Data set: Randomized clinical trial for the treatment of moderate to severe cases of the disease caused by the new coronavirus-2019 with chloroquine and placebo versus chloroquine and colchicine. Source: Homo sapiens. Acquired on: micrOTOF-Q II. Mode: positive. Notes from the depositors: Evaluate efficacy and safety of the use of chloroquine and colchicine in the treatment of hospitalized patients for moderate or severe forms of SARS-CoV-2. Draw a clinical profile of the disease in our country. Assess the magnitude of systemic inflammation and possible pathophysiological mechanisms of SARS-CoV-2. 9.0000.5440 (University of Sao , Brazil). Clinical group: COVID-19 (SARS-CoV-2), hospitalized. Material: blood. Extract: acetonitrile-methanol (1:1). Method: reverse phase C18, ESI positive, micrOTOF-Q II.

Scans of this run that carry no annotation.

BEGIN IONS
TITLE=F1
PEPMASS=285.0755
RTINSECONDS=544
89.039 4
90.941 4
91.045 4
95.047 3
105.023 3
116.059 4
118.082 4
126.034 4
132.045 3
133.087 3
145.072 4
147.935 4
169.073 2
235.783 4
246.852 3
257.069 6
259.075 4
285.074 100
END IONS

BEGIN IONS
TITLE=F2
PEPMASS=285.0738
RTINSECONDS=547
89.055 3
91.047 1
92.051 3
98.015 3
103.052 4
104.049 4
116.043 4
117.056 4
118.113 2
119.067 7
126.008 4
156.041 3
207.080 4
256.065 3
257.074 4
258.078 7
269.253 6
285.075 100
END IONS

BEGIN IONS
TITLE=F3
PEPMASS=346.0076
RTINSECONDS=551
97.057 26
111.147 17
112.098 100
117.069 26
124.975 33
257.012 28
258.030 66
268.171 21
281.141 26
296.987 24
299.070 26
302.034 33
303.014 24
305.189 5
311.189 22
324.873 16
336.094 28
343.233 8
END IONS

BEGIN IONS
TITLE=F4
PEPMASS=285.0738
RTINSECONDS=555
89.031 4
91.050 4
95.081 4
97.061 2
104.045 8
113.005 2
115.017 3
118.059 3
125.016 3
138.008 4
143.049 2
144.057 4
206.041 2
269.175 2
276.293 1
285.074 100
END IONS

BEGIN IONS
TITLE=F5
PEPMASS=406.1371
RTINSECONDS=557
112.934 9
114.044 7
115.052 10
128.048 10
128.987 4
144.028 7
260.096 10
261.107 7
269.009 9
275.076 8
287.919 4
302.017 8
345.197 9
346.119 13
347.161 6
371.228 5
392.091 6
406.142 100
END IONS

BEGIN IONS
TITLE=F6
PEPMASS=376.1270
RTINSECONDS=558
102.083 11
105.065 49
116.062 60
128.048 100
129.051 43
280.074 36
281.082 27
302.124 30
312.901 25
329.143 52
329.773 31
330.135 35
331.083 75
358.109 32
359.114 73
360.084 29
374.119 46
376.124 79
END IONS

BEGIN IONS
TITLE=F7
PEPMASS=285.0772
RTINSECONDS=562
105.052 5
113.012 5
116.955 1
117.056 7
118.059 7
124.976 5
126.011 4
141.015 4
156.041 5
193.135 3
202.015 1
241.901 2
242.059 4
259.162 2
266.249 3
285.077 100
END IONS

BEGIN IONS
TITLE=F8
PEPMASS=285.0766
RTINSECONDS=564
91.040 4
102.022 4
105.050 4
114.027 4
115.010 2
117.054 3
119.059 2
125.012 8
127.006 4
165.058 2
256.078 2
257.088 12
259.071 3
261.852 1
266.267 5
285.075 100
END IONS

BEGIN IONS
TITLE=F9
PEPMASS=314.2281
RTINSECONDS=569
106.965 20
116.971 15
129.031 3
213.943 10
256.761 2
272.053 3
297.203 10
308.947 21
314.232 100
END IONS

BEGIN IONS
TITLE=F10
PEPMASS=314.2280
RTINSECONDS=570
124.978 15
128.060 5
128.991 14
279.229 9
287.129 11
287.958 10
297.259 3
314.232 100
END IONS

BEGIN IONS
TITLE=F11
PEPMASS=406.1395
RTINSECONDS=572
95.063 3
105.032 3
112.033 3
114.050 16
116.040 4
128.051 13
144.043 15
188.071 2
260.100 13
261.103 1
275.047 3
331.131 1
332.134 2
346.119 17
347.115 6
348.128 1
388.135 2
406.138 100
END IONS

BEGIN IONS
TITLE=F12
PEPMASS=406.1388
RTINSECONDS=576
94.056 7
95.063 3
105.032 2
113.030 4
114.044 7
128.047 23
129.048 4
144.047 8
145.048 2
260.100 10
277.060 2
302.020 3
331.129 2
332.116 2
335.707 2
346.125 11
348.135 3
406.137 100
END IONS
